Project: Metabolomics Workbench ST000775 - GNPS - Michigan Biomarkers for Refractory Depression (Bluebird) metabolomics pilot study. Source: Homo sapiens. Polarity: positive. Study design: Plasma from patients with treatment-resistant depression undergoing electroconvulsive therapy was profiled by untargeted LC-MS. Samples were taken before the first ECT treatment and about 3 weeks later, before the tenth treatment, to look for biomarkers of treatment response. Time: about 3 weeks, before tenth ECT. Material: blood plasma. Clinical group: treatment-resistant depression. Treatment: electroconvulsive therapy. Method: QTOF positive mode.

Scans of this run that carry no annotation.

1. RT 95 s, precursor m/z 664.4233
m/z (Th) | 133.0864 | 177.1136 | 184.0727 | 195.0351 | 196.0396 | 321.2452 | 459.2655 | 470.3271 | 496.2772 | 496.3378 | 496.3869 | 518.3058 | 518.3304 | 567.4294 | 567.4481 | 584.4700 | 604.2682 | 604.3369
I | 3 | 3 | 8 | 37 | 11 | 3 | 5 | 14 | 10 | 42 | 3 | 4 | 8 | 6 | 22 | 100 | 3 | 4

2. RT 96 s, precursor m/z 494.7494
m/z (Th) | 95.0859 | 100.1153 | 104.1091 | 131.0872 | 184.0738 | 255.2157 | 300.2926 | 301.0756 | 419.3213 | 441.3358 | 441.3482 | 459.3664 | 476.3756 | 476.4048 | 477.3093 | 477.3574 | 477.3730
I | 6 | 17 | 7 | 11 | 100 | 21 | 38 | 23 | 20 | 21 | 7 | 87 | 41 | 22 | 29 | 14 | 55

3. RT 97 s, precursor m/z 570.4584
m/z (Th) | 89.0610 | 104.1070 | 125.0013 | 133.0864 | 177.1122 | 184.0731 | 265.1749 | 271.2607 | 315.2890 | 371.2280 | 511.2560 | 511.2796 | 534.2831 | 535.3978 | 552.3406 | 553.4297 | 568.5425 | 570.4564
I | 2 | 8 | 2 | 6 | 4 | 32 | 1 | 1 | 2 | 11 | 1 | 3 | 1 | 1 | 13 | 32 | 1 | 100

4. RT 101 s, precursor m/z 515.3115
m/z (Th) | 86.0996 | 104.1067 | 162.9485 | 240.0933 | 260.9255 | 295.1924 | 313.2667 | 316.9573 | 419.1794 | 431.1877 | 431.2098 | 449.1969 | 478.2653 | 478.3274 | 478.3699 | 485.7725 | 485.7920 | 515.3150
I | 2 | 7 | 3 | 2 | 2 | 1 | 4 | 2 | 2 | 5 | 2 | 3 | 2 | 12 | 2 | 5 | 2 | 100

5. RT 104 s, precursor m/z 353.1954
m/z (Th) | 146.8723 | 148.8891 | 195.0351 | 232.9828 | 233.9878 | 250.9910 | 291.1605 | 292.2469 | 293.0039 | 293.1788 | 294.1844 | 311.0118 | 311.1903
I | 5 | 8 | 1 | 27 | 1 | 5 | 2 | 1 | 18 | 100 | 5 | 3 | 14

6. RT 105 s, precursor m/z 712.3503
m/z (Th) | 104.1080 | 459.2466 | 518.3187 | 712.3468
I | 2 | 21 | 100 | 10

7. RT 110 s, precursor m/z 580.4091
m/z (Th) | 104.1078 | 184.0733 | 504.3467 | 522.3559 | 580.4084
I | 2 | 12 | 6 | 100 | 12

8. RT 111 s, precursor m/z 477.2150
m/z (Th) | 59.0645 | 82.9927 | 117.0119 | 135.0194 | 147.0200 | 159.0255 | 165.0320 | 183.0400 | 195.0324 | 229.0018 | 314.2737 | 361.0872 | 379.0990 | 379.1245 | 435.1656 | 443.7406 | 460.2683 | 477.2148
I | 3 | 3 | 10 | 4 | 4 | 4 | 16 | 20 | 3 | 65 | 4 | 3 | 17 | 3 | 100 | 3 | 2 | 67

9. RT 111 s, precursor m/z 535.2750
m/z (Th) | 59.0621 | 161.1308 | 184.0669 | 195.0318 | 222.1607 | 232.9862 | 255.1608 | 256.9721 | 414.9459 | 421.3395 | 475.3150 | 499.3624 | 500.3832 | 517.3708 | 517.3997 | 518.3820 | 518.4099 | 535.2700
I | 13 | 1 | 2 | 5 | 4 | 1 | 3 | 1 | 5 | 4 | 3 | 8 | 5 | 2 | 2 | 9 | 3 | 100

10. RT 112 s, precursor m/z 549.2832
m/z (Th) | 59.0630 | 162.9507 | 184.0718 | 195.0350 | 355.2667 | 355.2849 | 403.1701 | 435.1712 | 490.2304 | 549.2865
I | 10 | 3 | 8 | 2 | 3 | 5 | 1 | 2 | 6 | 100

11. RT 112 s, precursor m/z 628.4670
m/z (Th) | 88.0748 | 133.0852 | 177.1187 | 205.1127 | 295.2348 | 371.2332 | 415.2479 | 415.2664 | 463.2145 | 546.3436 | 566.3127 | 570.2002 | 575.4595 | 593.4820 | 611.4489 | 611.4617 | 611.4825 | 628.4581
I | 2 | 4 | 3 | 4 | 8 | 3 | 27 | 5 | 28 | 8 | 7 | 6 | 7 | 4 | 11 | 8 | 12 | 100

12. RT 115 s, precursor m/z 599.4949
m/z (Th) | 59.0624 | 319.1941 | 337.2069 | 599.4962
I | 4 | 100 | 8 | 17

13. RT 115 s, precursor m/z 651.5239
m/z (Th) | 59.0625 | 184.0769 | 217.0130 | 325.2110 | 337.2068 | 346.0300 | 349.2099 | 457.3275 | 485.2672 | 491.2914 | 533.3509 | 554.4584 | 591.2785 | 634.3441 | 634.4116 | 634.4816 | 649.4285 | 651.5260
I | 12 | 1 | 1 | 3 | 1 | 1 | 5 | 5 | 1 | 1 | 1 | 1 | 2 | 1 | 1 | 2 | 1 | 100

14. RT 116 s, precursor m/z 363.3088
m/z (Th) | 75.0307 | 89.0592 | 89.0658 | 133.0874 | 149.0148 | 152.0630 | 153.0672 | 195.0354 | 195.1296 | 251.0480 | 302.0133 | 302.0338 | 303.2186 | 304.2245 | 307.1104 | 321.2287 | 346.0145 | 346.2749
I | 2 | 3 | 4 | 2 | 2 | 5 | 7 | 4 | 3 | 100 | 3 | 2 | 77 | 15 | 3 | 8 | 20 | 3

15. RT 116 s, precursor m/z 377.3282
m/z (Th) | 57.0680 | 59.0624 | 98.9756 | 195.0327 | 195.1272 | 196.9204 | 214.9623 | 256.9640 | 256.9869 | 274.9665 | 274.9754 | 316.9777 | 317.0327 | 319.1935 | 337.1939 | 337.2126 | 342.3009 | 360.3198
I | 3 | 6 | 4 | 9 | 3 | 10 | 3 | 100 | 8 | 2 | 12 | 5 | 3 | 82 | 4 | 6 | 2 | 4

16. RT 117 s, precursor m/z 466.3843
m/z (Th) | 117.0614 | 199.1477 | 209.1517 | 215.1818 | 254.2539 | 265.2085 | 272.2589 | 279.2352 | 333.2767 | 387.3297 | 389.3400 | 395.3279 | 403.3580 | 413.3435 | 421.3523 | 431.3529 | 449.3608 | 466.3817
I | 5 | 4 | 7 | 6 | 4 | 6 | 8 | 9 | 7 | 4 | 27 | 7 | 100 | 70 | 6 | 79 | 62 | 62

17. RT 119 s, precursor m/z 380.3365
m/z (Th) | 89.0608 | 133.0845 | 152.0630 | 153.0712 | 177.1123 | 195.1241 | 215.0230 | 233.0359 | 251.0472 | 319.1964 | 320.1969 | 321.1971 | 338.2101 | 339.1577 | 362.1578 | 363.1735 | 363.3093 | 380.3375
I | 4 | 4 | 1 | 4 | 2 | 6 | 2 | 2 | 100 | 9 | 55 | 2 | 5 | 2 | 2 | 6 | 44 | 12

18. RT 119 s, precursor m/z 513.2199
m/z (Th) | 104.1069 | 105.1137 | 148.8923 | 184.0719 | 185.0794 | 186.0739 | 195.0345 | 232.9827 | 250.9960 | 319.1976 | 393.1739 | 453.2890 | 457.1548 | 460.3905 | 478.4078 | 495.3320 | 495.3532 | 513.2211
I | 3 | 3 | 4 | 6 | 6 | 5 | 6 | 13 | 3 | 10 | 3 | 5 | 78 | 4 | 3 | 3 | 6 | 100

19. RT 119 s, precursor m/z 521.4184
m/z (Th) | 147.0239 | 184.0736 | 195.0351 | 213.0545 | 240.0056 | 259.0110 | 401.1986 | 409.1165 | 417.2015 | 461.1938 | 461.2176 | 465.1662 | 465.1847 | 467.3587 | 467.3879 | 485.4041 | 503.4081 | 521.4214
I | 5 | 8 | 4 | 5 | 5 | 9 | 100 | 9 | 3 | 4 | 9 | 5 | 25 | 5 | 8 | 13 | 51 | 58

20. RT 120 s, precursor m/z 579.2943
m/z (Th) | 59.0620 | 217.0183 | 239.0043 | 355.2439 | 385.1612 | 385.2424 | 385.2816 | 385.2990 | 401.1927 | 436.1742 | 465.1674 | 480.3478 | 519.2423 | 519.3707 | 521.3522 | 561.4930 | 577.6177 | 579.2940
I | 22 | 34 | 18 | 9 | 6 | 7 | 22 | 15 | 6 | 20 | 14 | 23 | 34 | 7 | 5 | 17 | 6 | 100

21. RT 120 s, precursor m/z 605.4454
m/z (Th) | 195.0341 | 217.0197 | 324.1946 | 325.2121 | 411.0468 | 575.3152 | 588.4253 | 605.4379
I | 1 | 16 | 3 | 100 | 13 | 2 | 1 | 28

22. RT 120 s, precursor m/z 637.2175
m/z (Th) | 59.0630 | 184.0722 | 185.0706 | 319.1912 | 325.2182 | 359.2440 | 443.3145 | 532.3532 | 577.2633 | 577.3515 | 619.4400 | 637.2155
I | 14 | 20 | 14 | 7 | 9 | 5 | 22 | 3 | 6 | 6 | 7 | 100

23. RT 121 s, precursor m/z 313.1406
m/z (Th) | 57.0783 | 91.0547 | 98.9876 | 118.0912 | 149.0252 | 200.1589 | 205.0841 | 268.2652 | 313.1453
I | 4 | 100 | 2 | 13 | 64 | 5 | 21 | 9 | 39

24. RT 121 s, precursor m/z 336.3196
m/z (Th) | 57.0715 | 69.0706 | 71.0856 | 85.0967 | 89.0604 | 116.9696 | 123.1154 | 133.0832 | 151.0971 | 162.0891 | 195.0364 | 220.0778 | 237.0809 | 237.2203 | 257.2455 | 301.2908 | 319.2845 | 336.3234
I | 3 | 1 | 3 | 2 | 12 | 6 | 1 | 7 | 25 | 2 | 8 | 4 | 5 | 2 | 1 | 1 | 100 | 40

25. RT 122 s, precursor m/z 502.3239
m/z (Th) | 86.1001 | 104.1093 | 401.2101 | 442.0155 | 443.2542 | 443.2728 | 458.2061 | 459.2357
I | 5 | 4 | 16 | 11 | 100 | 33 | 8 | 23

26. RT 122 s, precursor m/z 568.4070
m/z (Th) | 104.1081 | 184.0734 | 327.2885 | 492.3405 | 510.3549 | 568.4079
I | 3 | 13 | 1 | 6 | 100 | 11

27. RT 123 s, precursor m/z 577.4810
m/z (Th) | 59.0623 | 81.0712 | 147.1221 | 165.1263 | 195.0353 | 195.0471 | 383.2781 | 405.3812 | 515.2917 | 517.2276 | 523.4435 | 541.4781 | 559.4016 | 559.4625 | 559.5000 | 560.3956 | 560.4160 | 577.4786
I | 4 | 2 | 2 | 3 | 8 | 3 | 3 | 2 | 8 | 4 | 7 | 2 | 7 | 10 | 4 | 8 | 8 | 100

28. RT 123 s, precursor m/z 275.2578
m/z (Th) | 57.0737 | 71.0864 | 85.1072 | 98.9771 | 113.9485 | 154.9783 | 155.0009 | 162.9537 | 192.9561 | 196.9165 | 217.0219 | 217.0746 | 256.9692 | 258.0716
I | 21 | 6 | 13 | 17 | 22 | 47 | 9 | 4 | 29 | 5 | 100 | 20 | 58 | 11

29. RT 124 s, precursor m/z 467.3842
m/z (Th) | 59.0631 | 67.0531 | 188.1518 | 279.2345 | 280.2395 | 320.2787 | 368.3446 | 386.3421 | 386.3573 | 390.3499 | 396.3334 | 403.3376 | 404.3603 | 414.3453 | 422.3554 | 432.3567 | 450.3713 | 467.3826
I | 32 | 1 | 1 | 2 | 5 | 2 | 1 | 2 | 2 | 3 | 3 | 1 | 54 | 18 | 3 | 28 | 14 | 100

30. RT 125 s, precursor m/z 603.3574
m/z (Th) | 59.0659 | 116.9680 | 134.9748 | 195.0367 | 217.0143 | 227.2053 | 409.2433 | 409.3279 | 415.2250 | 522.2717 | 543.1934 | 543.2450 | 559.2028 | 559.2586 | 603.3629
I | 3 | 13 | 1 | 100 | 1 | 1 | 2 | 21 | 1 | 1 | 3 | 5 | 2 | 2 | 35

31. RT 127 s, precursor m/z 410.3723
m/z (Th) | 59.0628 | 71.0879 | 115.0755 | 149.0233 | 152.0800 | 165.0922 | 166.0961 | 167.0332 | 177.0925 | 178.0948 | 261.1483 | 279.1582 | 336.2635 | 374.3076 | 393.2262 | 393.2703 | 393.3297 | 410.3745
I | 31 | 4 | 3 | 42 | 3 | 3 | 3 | 5 | 4 | 2 | 4 | 3 | 2 | 2 | 11 | 2 | 6 | 100

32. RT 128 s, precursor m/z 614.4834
m/z (Th) | 89.0609 | 133.0872 | 177.1127 | 221.1379 | 335.2205 | 377.3600 | 415.2552 | 451.2185 | 473.2623 | 532.3350 | 554.3144 | 554.3378 | 561.4670 | 561.4866 | 579.4868 | 579.5234 | 597.4633 | 614.4830
I | 2 | 4 | 2 | 1 | 1 | 1 | 10 | 3 | 6 | 13 | 1 | 1 | 1 | 2 | 7 | 3 | 14 | 100

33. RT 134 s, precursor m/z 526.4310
m/z (Th) | 86.0985 | 89.0609 | 126.0005 | 133.0862 | 177.1194 | 184.0723 | 185.0755 | 186.0760 | 271.2594 | 327.1994 | 453.1114 | 508.3515 | 508.3753 | 508.4040 | 509.1903 | 509.4021 | 509.4311 | 526.4299
I | 5 | 7 | 5 | 6 | 4 | 100 | 37 | 29 | 3 | 27 | 4 | 7 | 3 | 3 | 8 | 23 | 6 | 90

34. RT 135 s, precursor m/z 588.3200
m/z (Th) | 83.0865 | 100.1127 | 195.0347 | 196.0412 | 244.9985 | 321.0249 | 377.0914 | 377.1138 | 433.1517 | 489.2192 | 532.2441 | 532.2579 | 571.4411 | 588.3213
I | 1 | 17 | 1 | 1 | 2 | 1 | 3 | 1 | 36 | 1 | 1 | 1 | 1 | 100

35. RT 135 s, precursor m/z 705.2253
m/z (Th) | 217.0182 | 351.2287 | 448.9939 | 455.1366 | 511.1983 | 511.3505 | 645.2705 | 645.3354 | 705.2292
I | 38 | 1 | 2 | 22 | 100 | 4 | 2 | 1 | 95

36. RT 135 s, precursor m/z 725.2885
m/z (Th) | 116.9708 | 174.1303 | 195.0351 | 217.0234 | 237.0856 | 411.0309 | 468.1560 | 469.0955 | 469.1949 | 531.3284 | 546.3209 | 546.3506 | 665.3483 | 665.4039 | 665.4975 | 725.2815
I | 6 | 2 | 27 | 3 | 100 | 1 | 5 | 4 | 3 | 10 | 4 | 1 | 2 | 5 | 5 | 24

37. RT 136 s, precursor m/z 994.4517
m/z (Th) | 147.0180 | 321.0241 | 377.0879 | 433.1548 | 487.2802 | 489.2154 | 489.2712 | 506.2440 | 546.3594 | 865.2766 | 865.3228 | 921.3388 | 921.3750 | 977.4257 | 977.4521 | 994.4437
I | 2 | 4 | 26 | 37 | 1 | 100 | 1 | 35 | 3 | 2 | 9 | 3 | 1 | 8 | 1 | 46

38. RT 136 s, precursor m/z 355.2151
m/z (Th) | 98.9766 | 295.1946 | 296.1963 | 313.2057 | 355.2173
I | 1 | 100 | 2 | 15 | 11

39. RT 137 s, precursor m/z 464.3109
m/z (Th) | 171.1379 | 173.0248 | 223.0573 | 292.2972 | 310.3118 | 344.1212 | 345.2164 | 390.2766 | 390.2906 | 401.3369 | 401.3542 | 404.2452 | 411.3244 | 429.3370 | 446.3064 | 446.3426 | 447.3449 | 464.3144
I | 9 | 1 | 2 | 21 | 12 | 2 | 2 | 2 | 1 | 2 | 1 | 1 | 4 | 8 | 12 | 2 | 4 | 100

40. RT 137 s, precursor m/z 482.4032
m/z (Th) | 89.0602 | 133.0854 | 177.1114 | 184.0747 | 209.0271 | 223.0632 | 225.0612 | 281.0485 | 283.0467 | 283.1741 | 341.2987 | 341.3151 | 373.1029 | 429.3603 | 465.1436 | 465.3736 | 465.4059 | 482.4016
I | 7 | 13 | 10 | 3 | 5 | 5 | 5 | 5 | 8 | 33 | 6 | 7 | 4 | 4 | 5 | 37 | 4 | 100

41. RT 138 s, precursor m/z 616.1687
m/z (Th) | 281.2465 | 299.1935 | 318.2074 | 335.2189 | 336.2284 | 337.2354 | 338.2334 | 338.2545 | 498.1658 | 498.2770 | 520.2709 | 556.3307 | 556.4272 | 557.1640 | 598.4602 | 599.4100 | 614.4670 | 614.5204
I | 5 | 4 | 3 | 11 | 3 | 15 | 9 | 4 | 8 | 6 | 6 | 4 | 6 | 100 | 4 | 4 | 15 | 5

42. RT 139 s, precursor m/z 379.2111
m/z (Th) | 100.1097 | 119.0781 | 149.0229 | 184.9843 | 195.0354 | 214.9485 | 217.0160 | 232.0857 | 249.0529 | 279.0960 | 280.0941 | 318.9800 | 319.1791 | 319.2007
I | 8 | 5 | 100 | 3 | 4 | 29 | 33 | 27 | 28 | 21 | 6 | 9 | 9 | 61

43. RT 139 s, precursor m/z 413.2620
m/z (Th) | 59.0632 | 100.1146 | 146.8735 | 148.8869 | 217.0193 | 218.0209 | 219.0240 | 232.9849 | 250.9902 | 293.0058 | 295.1932 | 311.0148 | 313.2048 | 353.0204 | 353.0500 | 353.1617 | 353.2444 | 355.2149
I | 8 | 5 | 8 | 9 | 9 | 11 | 11 | 81 | 18 | 100 | 56 | 15 | 25 | 12 | 11 | 6 | 7 | 7

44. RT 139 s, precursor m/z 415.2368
m/z (Th) | 98.9767 | 294.2549 | 295.1942 | 296.1979 | 303.0878 | 313.2063 | 355.2169 | 373.2234
I | 1 | 1 | 100 | 2 | 2 | 16 | 23 | 3

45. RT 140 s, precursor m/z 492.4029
m/z (Th) | 100.1133 | 163.0166 | 196.0437 | 235.0810 | 251.0467 | 251.1998 | 295.1878 | 295.2013 | 307.1124 | 363.1706 | 419.2336 | 434.2797 | 439.3720 | 457.3717 | 475.2913 | 475.3151 | 475.3748 | 475.4089
I | 7 | 6 | 6 | 11 | 35 | 30 | 11 | 12 | 48 | 100 | 74 | 6 | 26 | 20 | 100 | 30 | 40 | 12

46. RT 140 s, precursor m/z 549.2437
m/z (Th) | 146.8741 | 148.8875 | 232.9824 | 250.9928 | 293.0027 | 311.0028 | 355.2845 | 427.0134 | 447.1707 | 453.1739 | 463.3650 | 489.2235 | 489.3222 | 489.3635 | 507.2358 | 507.3337
I | 2 | 2 | 31 | 5 | 9 | 4 | 1 | 2 | 1 | 1 | 1 | 100 | 3 | 1 | 8 | 1

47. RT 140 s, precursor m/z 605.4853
m/z (Th) | 59.0626 | 195.0275 | 217.0183 | 349.0935 | 393.0275 | 411.0544 | 485.2894 | 485.3630 | 488.3026 | 504.1890 | 542.2907 | 545.1357 | 545.2427 | 545.3218 | 547.3655 | 588.3351 | 588.4343 | 605.4855
I | 20 | 2 | 100 | 17 | 9 | 56 | 14 | 10 | 5 | 15 | 8 | 5 | 8 | 8 | 8 | 6 | 6 | 85

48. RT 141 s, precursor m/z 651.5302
m/z (Th) | 59.0624 | 184.0729 | 185.0766 | 201.0408 | 377.1451 | 395.0703 | 457.3308 | 457.3445 | 471.1412 | 508.2910 | 591.3411 | 591.3909 | 593.4722 | 593.5094 | 607.4109 | 633.4372 | 649.3237 | 651.5232
I | 11 | 72 | 17 | 4 | 3 | 4 | 6 | 10 | 3 | 3 | 8 | 3 | 8 | 3 | 7 | 4 | 6 | 100

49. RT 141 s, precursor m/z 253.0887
m/z (Th) | 59.0623 | 88.9375 | 114.9522 | 116.9682 | 134.9789 | 152.9894 | 195.0363 | 253.0890
I | 33 | 2 | 3 | 62 | 5 | 2 | 100 | 12

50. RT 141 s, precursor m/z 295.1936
m/z (Th) | 56.9704 | 71.9525 | 88.9365 | 116.9695 | 117.9690 | 134.9790 | 139.0364 | 195.0354 | 196.0385 | 222.1252 | 225.1115 | 237.0839 | 277.2154 | 295.1942
I | 1 | 1 | 1 | 10 | 1 | 1 | 1 | 14 | 5 | 1 | 1 | 13 | 1 | 100

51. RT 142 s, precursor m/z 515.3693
m/z (Th) | 217.0218 | 247.1581 | 247.1726 | 247.1915 | 263.1660 | 265.1759 | 273.1840 | 291.2191 | 321.1479 | 323.2175 | 351.1577 | 394.9903 | 411.1611 | 411.1823 | 429.1821 | 453.1855 | 454.1956 | 455.1848
I | 34 | 23 | 23 | 11 | 16 | 100 | 64 | 12 | 13 | 13 | 9 | 14 | 29 | 27 | 30 | 15 | 15 | 15

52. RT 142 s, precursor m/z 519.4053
m/z (Th) | 239.0027 | 262.9794 | 295.1996 | 301.2125 | 303.2249 | 313.2142 | 325.1628 | 434.1640 | 459.1955 | 459.2191 | 459.2869 | 461.3490 | 465.3925 | 484.2216 | 501.3997 | 502.2256 | 502.4140 | 519.4015
I | 7 | 3 | 8 | 11 | 10 | 2 | 2 | 11 | 32 | 12 | 4 | 4 | 4 | 4 | 13 | 11 | 9 | 100

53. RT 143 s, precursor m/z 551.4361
m/z (Th) | 59.0616 | 100.1125 | 184.0689 | 184.0871 | 185.0780 | 195.0359 | 207.1683 | 217.0172 | 295.1954 | 313.2036 | 313.2250 | 413.3307 | 487.2722 | 491.2193 | 491.2292 | 491.2876 | 509.2053 | 534.2431
I | 11 | 2 | 8 | 3 | 2 | 1 | 4 | 3 | 100 | 17 | 1 | 7 | 3 | 2 | 8 | 5 | 6 | 2

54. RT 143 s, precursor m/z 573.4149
m/z (Th) | 116.9658 | 143.1173 | 195.0376 | 317.1884 | 323.2353 | 379.2754 | 453.1473 | 453.1846 | 471.2008 | 471.2275 | 511.2089 | 513.2180 | 513.2707 | 513.3234 | 513.3347 | 541.3798 | 555.4308 | 555.4563
I | 5 | 2 | 34 | 9 | 3 | 4 | 6 | 100 | 12 | 3 | 12 | 17 | 4 | 3 | 5 | 4 | 8 | 3

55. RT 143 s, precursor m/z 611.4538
m/z (Th) | 184.0748 | 262.2190 | 279.2303 | 279.2432 | 280.2424 | 295.1980 | 313.1970 | 355.2245 | 404.3707 | 417.1595 | 491.2402 | 522.4335 | 524.3679 | 551.4313 | 551.4623 | 558.4595 | 576.4709 | 594.4786
I | 10 | 8 | 17 | 10 | 9 | 41 | 16 | 12 | 20 | 18 | 27 | 8 | 100 | 43 | 10 | 37 | 78 | 76

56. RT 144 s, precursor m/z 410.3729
m/z (Th) | 57.0743 | 59.0619 | 71.0845 | 100.1090 | 113.1341 | 115.0803 | 149.0255 | 167.0352 | 261.1483 | 261.1790 | 266.2452 | 279.1629 | 323.2201 | 357.2495 | 392.2663 | 393.2263 | 393.2994 | 393.3208
I | 4 | 21 | 6 | 2 | 2 | 15 | 100 | 15 | 7 | 1 | 3 | 10 | 4 | 5 | 7 | 32 | 3 | 7

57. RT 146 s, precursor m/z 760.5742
m/z (Th) | 89.0642 | 104.1033 | 184.0736 | 185.0723 | 221.1419 | 281.0608 | 524.3660 | 546.3563 | 546.3827 | 547.3295 | 700.3695 | 701.4269 | 702.4365 | 702.4833 | 743.3512 | 743.5439 | 760.5812
I | 1 | 1 | 11 | 1 | 2 | 1 | 25 | 1 | 1 | 2 | 2 | 1 | 1 | 1 | 1 | 3 | 100

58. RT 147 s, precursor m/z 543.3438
m/z (Th) | 86.0992 | 104.1072 | 162.9483 | 192.9574 | 217.0155 | 239.0057 | 240.0982 | 341.3070 | 395.1769 | 447.2225 | 459.2230 | 472.4111 | 483.1897 | 503.2555 | 506.2855 | 506.3609 | 513.8071 | 543.3447
I | 1 | 10 | 2 | 1 | 1 | 1 | 2 | 3 | 2 | 2 | 7 | 1 | 2 | 2 | 2 | 13 | 3 | 100

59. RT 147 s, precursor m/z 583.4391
m/z (Th) | 104.1076 | 184.0725 | 185.0759 | 195.0361 | 371.0542 | 389.0679 | 507.3636 | 524.3720 | 525.3735
I | 2 | 12 | 2 | 5 | 5 | 2 | 6 | 12 | 100

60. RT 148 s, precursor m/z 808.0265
m/z (Th) | 104.1075 | 184.0742 | 487.2802 | 524.3716 | 546.3516 | 547.3478 | 614.1714 | 614.1989 | 614.2209
I | 3 | 1 | 26 | 3 | 100 | 3 | 6 | 1 | 1

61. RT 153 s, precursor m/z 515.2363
m/z (Th) | 146.8753 | 148.8891 | 217.0165 | 232.9831 | 237.0807 | 247.1680 | 250.9922 | 251.0053 | 265.1778 | 291.1918 | 321.2127 | 339.2229 | 395.1279 | 455.1610 | 455.1822 | 462.4037 | 480.3829 | 515.2377
I | 2 | 4 | 1 | 28 | 1 | 1 | 2 | 1 | 1 | 1 | 4 | 1 | 1 | 1 | 1 | 1 | 1 | 100

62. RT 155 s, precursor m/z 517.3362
m/z (Th) | 116.9677 | 177.0290 | 195.0368 | 232.9873 | 235.0801 | 237.1468 | 245.1476 | 293.2100 | 295.2174 | 303.2294 | 321.2103 | 321.2432 | 323.2142 | 457.1522 | 457.3129 | 459.2677 | 459.2929 | 481.4449
I | 21 | 12 | 97 | 11 | 100 | 72 | 22 | 14 | 21 | 16 | 14 | 16 | 8 | 24 | 10 | 21 | 38 | 8

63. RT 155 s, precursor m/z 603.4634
m/z (Th) | 321.2100 | 339.2203 | 603.4622
I | 100 | 12 | 74

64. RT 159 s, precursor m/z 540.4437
m/z (Th) | 89.0605 | 133.0854 | 177.1118 | 195.0301 | 239.1495 | 283.1611 | 327.2026 | 329.3099 | 445.4132 | 462.1937 | 469.4037 | 480.2065 | 487.4172 | 505.4206 | 505.4577 | 523.4253 | 523.4550 | 540.4481
I | 7 | 8 | 6 | 3 | 3 | 2 | 19 | 3 | 2 | 2 | 5 | 8 | 11 | 20 | 3 | 31 | 7 | 100

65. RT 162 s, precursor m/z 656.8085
m/z (Th) | 337.0248 | 338.0296 | 394.0909 | 470.1163 | 471.1287 | 525.1849 | 526.1905 | 527.1844 | 581.2377 | 582.2450 | 583.2467 | 584.2470 | 637.3030 | 638.3011 | 639.3083 | 640.3086 | 654.3242 | 656.8041
I | 3 | 3 | 3 | 2 | 2 | 5 | 4 | 8 | 17 | 10 | 47 | 7 | 44 | 4 | 100 | 18 | 4 | 6

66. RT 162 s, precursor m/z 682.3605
m/z (Th) | 337.0244 | 393.0975 | 525.1589 | 525.1868 | 581.2433 | 619.4245 | 622.3425 | 637.3030 | 637.3493 | 665.4677 | 680.1531 | 680.1826 | 682.3594
I | 1 | 1 | 1 | 2 | 11 | 1 | 1 | 21 | 1 | 1 | 1 | 1 | 100

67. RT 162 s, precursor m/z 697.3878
m/z (Th) | 59.0629 | 60.0656 | 337.0238 | 469.1213 | 525.1838 | 581.2424 | 582.2400 | 637.1882 | 637.3049 | 637.3795 | 637.4144 | 638.3047 | 638.3241 | 659.2745 | 695.0929
I | 10 | 1 | 2 | 1 | 9 | 31 | 1 | 1 | 100 | 1 | 1 | 3 | 2 | 2 | 1

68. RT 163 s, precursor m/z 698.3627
m/z (Th) | 59.0635 | 60.0675 | 62.0614 | 525.1697 | 526.1652 | 581.2028 | 581.2388 | 582.2363 | 582.2680 | 594.1585 | 637.3092 | 638.1749 | 638.3063 | 639.3163 | 659.2906 | 659.3223 | 660.2957 | 698.3641
I | 4 | 2 | 2 | 2 | 2 | 2 | 9 | 15 | 4 | 1 | 10 | 2 | 100 | 3 | 2 | 2 | 2 | 75

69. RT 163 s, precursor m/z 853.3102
m/z (Th) | 217.0181 | 217.1071 | 657.1642 | 659.2822 | 735.2657 | 793.2364 | 793.3330 | 853.3134
I | 25 | 1 | 1 | 63 | 1 | 3 | 1 | 100

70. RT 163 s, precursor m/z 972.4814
m/z (Th) | 525.1797 | 581.2409 | 637.3024 | 638.3177 | 654.3289 | 972.4779
I | 2 | 17 | 100 | 3 | 20 | 14

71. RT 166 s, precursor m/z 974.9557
m/z (Th) | 525.1721 | 581.2435 | 582.2312 | 635.2778 | 637.3036 | 638.2976 | 639.3189 | 654.3282 | 655.3395 | 659.2858 | 660.2762 | 660.2932 | 974.9542
I | 2 | 21 | 3 | 1 | 100 | 9 | 5 | 14 | 5 | 82 | 1 | 2 | 41

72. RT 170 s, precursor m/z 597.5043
m/z (Th) | 137.0598 | 279.2298 | 281.2470 | 299.2587 | 317.2637 | 403.3589 | 404.3571 | 428.3620 | 469.3579 | 526.4590 | 543.4661 | 544.3635 | 544.4761 | 561.4789 | 562.4908 | 579.4381 | 579.5050 | 595.5319
I | 25 | 11 | 18 | 9 | 9 | 29 | 100 | 13 | 16 | 8 | 8 | 23 | 36 | 22 | 84 | 10 | 21 | 18

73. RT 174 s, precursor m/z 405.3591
m/z (Th) | 59.0632 | 116.9662 | 149.0274 | 195.0371 | 211.0359 | 217.0453 | 238.9241 | 241.0273 | 251.0541 | 256.9765 | 319.2814 | 319.2995 | 346.0166 | 370.3081 | 371.0526 | 387.3184 | 387.3517 | 405.3644
I | 26 | 5 | 6 | 27 | 3 | 4 | 4 | 2 | 21 | 4 | 9 | 6 | 9 | 3 | 3 | 5 | 5 | 100

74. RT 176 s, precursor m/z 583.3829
m/z (Th) | 116.9676 | 151.0740 | 169.0348 | 177.0903 | 191.1093 | 195.0352 | 205.1221 | 219.1744 | 274.0827 | 305.0901 | 317.0898 | 329.0031 | 371.0573 | 387.3336 | 389.0632 | 415.3580 | 565.0799 | 583.3841
I | 6 | 16 | 6 | 4 | 5 | 93 | 5 | 7 | 3 | 5 | 3 | 6 | 77 | 2 | 36 | 42 | 12 | 100
